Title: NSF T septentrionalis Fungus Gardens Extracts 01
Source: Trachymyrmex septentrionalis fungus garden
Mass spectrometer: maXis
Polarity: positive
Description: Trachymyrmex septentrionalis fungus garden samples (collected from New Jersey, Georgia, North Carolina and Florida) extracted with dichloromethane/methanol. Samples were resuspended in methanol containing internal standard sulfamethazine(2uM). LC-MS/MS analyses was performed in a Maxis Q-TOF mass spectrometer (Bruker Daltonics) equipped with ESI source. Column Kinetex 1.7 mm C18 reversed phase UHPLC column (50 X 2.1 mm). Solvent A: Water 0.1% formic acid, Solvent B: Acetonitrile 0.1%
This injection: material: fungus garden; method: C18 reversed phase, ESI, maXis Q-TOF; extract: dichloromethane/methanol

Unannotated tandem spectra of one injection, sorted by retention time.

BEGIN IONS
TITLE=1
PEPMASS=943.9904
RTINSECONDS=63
303.054 13
325.231 18
399.099 15
439.101 14
452.979 7
489.971 9
617.427 14
646.894 12
653.930 13
681.067 10
682.737 16
693.075 9
696.123 14
700.516 12
724.889 6
726.005 15
726.094 10
731.894 10
748.003 17
782.996 14
801.772 11
806.944 9
808.110 10
816.428 17
821.916 11
833.775 8
943.997 100
END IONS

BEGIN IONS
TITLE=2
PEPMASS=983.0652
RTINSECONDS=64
241.098 9
389.020 9
425.007 11
442.859 10
530.979 10
544.032 7
555.901 10
572.101 9
574.919 9
576.518 12
577.458 9
630.009 13
639.994 7
656.843 8
658.082 11
674.395 9
683.116 7
736.838 8
798.141 10
811.795 11
851.345 7
858.196 8
871.989 7
872.053 23
911.297 10
922.010 100
923.248 10
927.299 11
END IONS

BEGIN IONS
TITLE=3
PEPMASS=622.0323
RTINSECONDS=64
171.949 48
182.045 45
256.087 40
323.044 40
326.974 76
337.106 36
358.403 35
358.869 44
372.090 49
374.943 37
392.905 44
393.964 55
394.853 43
413.980 40
415.969 36
433.026 37
446.937 58
450.464 49
452.910 52
467.089 53
477.987 46
484.955 39
509.034 40
531.006 37
540.002 100
558.038 46
583.485 36
584.946 40
END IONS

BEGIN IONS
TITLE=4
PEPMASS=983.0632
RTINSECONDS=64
241.104 9
318.210 9
411.159 10
435.183 7
471.107 5
509.158 7
581.404 10
584.827 14
586.698 7
593.993 8
687.912 12
695.018 6
705.478 4
709.018 11
726.968 12
740.055 9
748.083 8
753.418 9
760.934 9
767.473 11
812.743 6
826.770 7
840.110 12
849.858 8
872.062 15
922.007 100
923.027 18
924.024 8
END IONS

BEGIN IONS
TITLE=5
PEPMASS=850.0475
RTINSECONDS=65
215.971 12
236.070 11
246.098 10
318.019 12
355.084 17
411.945 21
475.934 14
499.581 11
512.990 9
527.236 10
533.962 14
561.491 12
568.011 12
569.090 9
578.474 12
582.803 11
632.908 12
634.818 17
643.058 18
675.059 11
680.067 12
756.901 15
762.038 10
806.992 18
807.999 100
809.000 54
809.983 10
810.990 11
END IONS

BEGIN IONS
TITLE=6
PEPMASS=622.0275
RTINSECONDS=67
246.072 11
309.982 7
329.061 5
333.121 6
337.119 8
342.055 5
345.203 5
346.072 7
348.989 5
349.021 7
351.956 5
356.075 7
392.904 6
397.057 8
401.144 6
430.848 5
444.036 7
447.088 5
450.007 7
465.108 5
540.006 18
540.995 5
541.039 12
545.034 4
558.005 5
560.233 5
620.003 5
622.028 100
END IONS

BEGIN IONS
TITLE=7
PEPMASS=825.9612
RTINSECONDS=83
223.093 16
249.074 14
265.141 12
323.252 17
383.116 15
405.189 13
458.106 15
459.110 10
503.739 16
508.344 16
511.989 13
530.927 10
533.820 11
572.953 21
582.800 14
588.935 21
607.874 19
618.875 10
626.954 11
635.810 10
642.053 12
669.034 12
680.747 11
697.774 12
715.116 13
794.406 14
813.706 9
825.973 100
END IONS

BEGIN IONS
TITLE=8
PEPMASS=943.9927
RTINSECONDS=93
223.100 7
273.097 15
295.088 17
310.123 10
321.122 11
369.922 9
474.908 5
513.040 9
517.977 10
561.024 10
569.957 11
595.217 6
605.957 7
642.414 11
675.883 4
682.588 10
683.430 20
688.182 9
708.522 13
760.810 6
772.637 9
780.943 9
802.011 19
808.105 5
827.069 9
921.983 6
941.023 10
943.993 100
END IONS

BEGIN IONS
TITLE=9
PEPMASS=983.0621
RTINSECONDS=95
347.100 6
574.937 6
611.934 8
628.990 7
666.772 6
677.055 7
680.009 7
725.364 10
736.852 13
739.000 7
755.810 8
757.827 7
775.119 9
779.406 14
843.423 11
850.594 6
886.036 10
922.004 100
922.824 5
923.040 9
930.786 8
949.450 5
END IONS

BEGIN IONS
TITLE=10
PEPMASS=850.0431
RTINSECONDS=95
237.106 7
313.199 7
414.803 11
463.155 7
466.724 9
538.933 11
573.910 6
577.085 10
579.192 9
627.029 6
628.885 11
629.008 8
633.433 7
636.023 8
638.474 7
649.144 9
653.068 9
677.179 11
686.899 9
697.773 4
801.720 5
807.762 5
807.997 100
808.279 8
809.009 26
810.021 11
810.642 4
848.183 5
END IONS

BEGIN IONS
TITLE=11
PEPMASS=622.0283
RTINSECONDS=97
278.926 7
319.940 5
331.950 5
337.084 7
356.011 6
372.022 6
374.180 7
382.955 7
390.977 8
394.984 5
395.967 6
401.819 5
408.008 7
421.995 6
424.864 8
448.938 10
450.937 8
467.021 8
470.099 5
480.059 8
496.956 5
510.109 6
540.011 29
541.007 6
558.004 11
566.870 6
605.872 5
622.032 100
END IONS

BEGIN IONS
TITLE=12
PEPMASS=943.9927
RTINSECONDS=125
263.138 10
278.137 14
321.162 7
424.159 9
485.041 9
489.482 10
559.898 11
576.940 12
590.280 8
600.914 7
602.445 10
625.914 11
626.965 7
641.873 14
652.884 19
693.802 5
697.654 14
703.876 7
723.529 8
723.834 8
725.053 14
731.005 6
744.875 11
831.009 4
853.965 13
912.895 8
921.998 8
943.994 100
END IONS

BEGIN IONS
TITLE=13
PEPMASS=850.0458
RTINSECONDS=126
347.189 9
409.057 10
411.258 12
416.024 9
539.511 11
575.120 8
578.426 7
582.945 8
592.024 7
616.737 5
642.687 6
662.906 8
675.575 12
675.973 4
780.767 8
808.012 100
808.999 12
809.068 16
END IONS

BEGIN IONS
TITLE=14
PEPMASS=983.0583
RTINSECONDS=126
215.967 15
293.161 9
319.109 11
477.180 13
480.903 6
553.720 12
560.223 12
592.944 9
615.901 10
648.608 9
664.768 9
665.014 8
683.940 15
692.842 10
693.780 17
739.100 11
746.904 9
756.996 8
765.089 9
768.716 12
778.233 12
825.037 12
875.223 10
922.004 100
922.925 7
922.980 12
923.030 20
967.315 9
END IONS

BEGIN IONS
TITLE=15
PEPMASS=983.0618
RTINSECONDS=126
378.903 9
411.343 10
470.144 8
485.668 9
513.952 10
565.805 10
577.032 13
602.873 8
629.961 7
638.933 9
645.911 10
666.024 11
676.077 9
681.062 9
684.296 5
687.459 6
708.929 19
725.882 5
764.770 11
786.830 9
817.116 9
839.052 10
852.074 19
852.981 12
921.903 6
922.017 100
923.025 16
944.980 12
END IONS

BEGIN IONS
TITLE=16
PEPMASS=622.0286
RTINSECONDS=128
269.942 12
276.973 7
311.106 14
337.204 14
356.197 9
380.853 13
382.094 13
401.005 11
410.788 10
415.065 5
415.102 14
429.033 13
432.030 12
446.043 13
484.760 7
488.012 10
505.927 12
532.101 11
540.004 54
545.448 5
551.428 11
558.019 27
607.160 10
622.027 100
END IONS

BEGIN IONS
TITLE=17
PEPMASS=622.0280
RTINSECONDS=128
206.955 11
243.934 10
314.998 13
331.949 8
345.181 9
353.964 16
360.970 7
391.050 10
406.837 9
413.006 20
415.984 17
422.264 12
423.967 11
424.488 15
428.908 14
436.006 10
446.812 8
475.992 19
477.995 10
494.179 8
504.323 9
505.051 10
513.591 12
539.129 11
540.024 19
547.816 8
558.015 8
622.034 100
END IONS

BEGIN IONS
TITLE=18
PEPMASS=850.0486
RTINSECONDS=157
279.100 8
301.088 14
302.057 9
385.073 15
395.231 13
423.834 8
462.931 8
485.142 10
511.533 12
522.056 9
523.059 9
579.609 11
581.151 11
594.173 13
612.118 10
621.284 11
623.108 10
634.108 9
653.155 10
696.260 13
740.976 13
742.643 10
778.990 9
793.319 12
802.928 10
808.000 100
809.006 26
809.999 10
END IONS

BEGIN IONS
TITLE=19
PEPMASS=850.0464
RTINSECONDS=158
235.090 10
275.147 7
277.072 9
302.067 8
355.105 11
370.997 9
449.927 12
492.881 10
509.219 9
523.484 10
572.423 9
578.065 10
612.002 10
620.908 7
623.181 10
628.536 9
631.151 7
659.104 6
660.849 7
689.530 8
711.605 12
744.478 6
748.205 7
807.997 100
808.999 25
809.063 7
821.123 8
822.964 8
END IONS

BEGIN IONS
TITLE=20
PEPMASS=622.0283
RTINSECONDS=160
233.166 7
241.112 8
269.030 6
303.065 9
325.078 7
339.069 11
355.019 9
355.075 8
364.031 11
364.140 9
374.952 11
376.183 7
393.158 7
393.963 7
395.189 8
399.797 8
408.206 9
415.980 14
477.987 19
501.105 8
512.182 9
524.174 9
529.172 8
540.008 22
559.064 9
586.261 8
606.126 8
622.026 100
END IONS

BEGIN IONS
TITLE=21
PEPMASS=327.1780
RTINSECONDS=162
174.031 24
191.148 13
201.109 17
205.087 5
217.117 10
237.993 13
249.110 20
252.100 18
257.031 16
267.041 20
272.945 11
288.118 18
309.049 11
311.153 14
311.187 14
320.108 13
325.130 6
327.178 100
END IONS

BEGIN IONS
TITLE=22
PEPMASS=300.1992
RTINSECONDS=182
184.169 13
187.147 21
193.141 25
197.131 26
202.108 100
204.127 21
216.125 71
217.160 19
223.055 15
225.104 17
226.971 14
232.137 17
237.117 14
242.145 17
243.172 13
245.144 14
245.857 18
256.190 19
258.054 20
261.075 26
263.017 41
263.127 23
263.957 19
265.195 19
271.014 24
281.038 13
285.138 14
286.032 22
END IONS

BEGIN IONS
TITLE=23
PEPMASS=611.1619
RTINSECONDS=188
167.078 9
191.011 9
237.024 11
239.041 9
257.083 10
283.152 12
287.053 100
306.184 11
345.108 10
345.166 10
347.058 9
365.191 9
379.179 9
386.939 10
406.059 8
407.085 8
407.164 11
427.093 9
453.085 10
461.215 9
462.492 10
470.074 11
475.120 9
478.238 13
492.860 11
496.099 8
505.139 8
569.165 9
END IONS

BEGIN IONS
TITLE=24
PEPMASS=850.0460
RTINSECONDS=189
208.137 8
271.089 8
295.110 9
315.106 7
321.046 7
331.085 12
359.019 12
377.243 10
395.194 7
398.109 9
481.069 11
495.149 7
508.168 9
508.203 9
525.001 8
526.650 13
544.996 10
550.278 11
556.526 7
604.693 11
667.144 10
667.300 12
671.100 11
675.970 9
679.077 9
731.035 7
808.006 100
809.004 8
END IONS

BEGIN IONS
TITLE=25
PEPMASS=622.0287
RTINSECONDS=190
176.893 8
225.940 9
240.019 8
273.072 9
279.196 8
295.151 10
321.129 8
349.121 8
351.184 8
357.094 7
366.020 9
375.214 8
386.438 8
393.964 13
398.917 12
415.961 9
438.158 10
455.971 7
477.999 20
492.130 7
520.169 7
531.106 7
540.002 14
545.064 9
545.995 9
558.026 12
571.049 8
622.024 100
END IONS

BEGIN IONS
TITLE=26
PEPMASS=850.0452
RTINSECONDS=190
288.173 13
289.182 17
334.092 15
337.028 13
380.097 16
393.224 13
397.214 18
413.000 17
439.136 13
440.113 20
441.945 14
445.166 15
454.161 13
458.150 15
471.111 11
477.161 16
480.120 14
503.183 15
505.482 15
524.109 12
538.538 15
547.009 17
553.119 15
628.227 14
718.731 12
808.004 100
809.003 20
810.009 19
END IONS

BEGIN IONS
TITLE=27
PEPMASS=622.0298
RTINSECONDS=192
191.070 12
212.994 8
248.983 7
263.135 9
273.160 7
279.047 7
285.088 8
290.827 10
303.013 13
309.965 7
312.189 7
328.182 9
337.103 7
363.066 7
371.085 8
385.124 7
397.084 7
415.971 8
425.225 7
450.679 11
456.992 8
478.920 8
479.121 7
528.103 10
539.994 19
582.096 7
604.170 9
622.026 100
END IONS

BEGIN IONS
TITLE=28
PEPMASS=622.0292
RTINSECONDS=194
242.057 11
274.973 11
276.162 10
290.006 10
303.161 9
311.188 9
325.158 9
333.976 8
337.093 9
337.126 14
351.964 9
357.970 9
359.942 8
413.217 11
413.967 9
423.207 8
457.100 9
460.991 9
470.225 10
477.989 10
492.128 14
507.166 8
514.059 12
522.998 12
540.014 18
543.028 8
559.033 10
622.030 100
END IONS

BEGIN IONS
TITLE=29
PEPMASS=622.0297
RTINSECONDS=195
232.099 10
242.103 7
247.097 6
273.099 6
275.166 6
297.098 10
311.113 6
313.159 8
338.116 6
344.005 8
369.077 6
379.199 8
390.969 9
395.957 6
416.955 7
425.147 7
428.013 7
434.227 7
438.967 8
467.153 6
469.140 8
479.112 7
482.172 6
540.001 19
595.110 6
605.207 10
618.102 7
622.030 100
END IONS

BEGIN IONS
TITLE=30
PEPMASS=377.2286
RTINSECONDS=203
183.120 12
195.143 12
213.131 8
217.159 7
237.026 13
247.093 10
251.140 12
275.150 6
286.020 8
287.023 21
293.194 12
297.142 14
300.117 10
304.193 17
311.135 10
313.126 12
315.018 5
329.190 6
335.182 6
347.211 9
355.188 10
361.119 9
375.212 16
377.231 100
END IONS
